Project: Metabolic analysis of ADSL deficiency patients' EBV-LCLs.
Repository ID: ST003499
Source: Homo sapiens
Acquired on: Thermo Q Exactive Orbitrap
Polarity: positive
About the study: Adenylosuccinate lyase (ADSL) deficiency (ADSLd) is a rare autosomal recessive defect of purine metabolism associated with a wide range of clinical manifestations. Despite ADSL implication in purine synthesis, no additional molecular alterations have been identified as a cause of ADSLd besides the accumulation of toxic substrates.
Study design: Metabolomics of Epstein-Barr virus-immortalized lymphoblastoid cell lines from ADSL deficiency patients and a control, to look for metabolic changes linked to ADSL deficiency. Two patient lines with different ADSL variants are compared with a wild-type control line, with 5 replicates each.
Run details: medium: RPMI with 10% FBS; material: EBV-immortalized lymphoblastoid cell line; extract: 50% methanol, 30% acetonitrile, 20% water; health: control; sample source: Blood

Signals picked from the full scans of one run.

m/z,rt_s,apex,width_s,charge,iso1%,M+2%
217.118,251,3.0e5,43,-,-,-
132.085,251,2.0e5,10,-,-,-
117.102,251,1.3e5,15,-,-,-
109.076,251,1.2e5,9,-,-,-
237.123,251,1.0e5,15,-,-,-
327.090,251,9.1e4,8,-,-,-
132.106,253,2.7e5,18,-,-,-
179.049,253,2.1e5,38,-,-,-
164.092,253,1.6e5,17,-,-,-
262.124,253,9.3e4,11,-,-,-
147.076,253,8.9e4,32,-,-,-
214.253,253,8.7e4,18,-,-,-
123.040,253,8.5e4,51,-,-,-
132.117,254,2.7e5,13,-,-,-
208.119,254,1.1e5,28,-,-,-
370.234,255,6.1e5,15,1,23,-
161.092,255,2.8e5,20,-,-,-
212.087,255,1.9e5,32,-,-,-
118.090,255,1.2e5,8,-,-,-
212.085,257,2.4e5,51,-,-,-
133.099,257,2.3e5,15,-,-,-
514.312,257,1.9e5,11,-,-,-
196.080,257,1.8e5,39,-,-,-
343.189,257,1.5e5,15,-,-,-
350.193,257,8.7e4,13,-,-,-
175.071,257,8.3e4,14,-,-,-
106.086,258,4.0e5,20,-,-,-
98.984,258,2.2e5,9,-,-,-
172.060,258,1.7e5,25,-,-,-
252.189,258,1.2e5,9,-,-,-
264.159,258,1.1e5,6,-,-,-
236.113,258,8.3e4,30,-,-,-
132.097,259,4.0e5,16,-,-,-
204.155,259,1.4e5,5,-,-,-
228.084,259,8.7e4,14,-,-,-
394.189,259,8.3e4,17,-,-,-
129.102,260,3.9e5,27,-,-,-
211.069,260,3.7e5,32,-,-,-
204.097,260,1.9e5,8,-,-,-
106.050,260,1.7e5,23,-,-,-
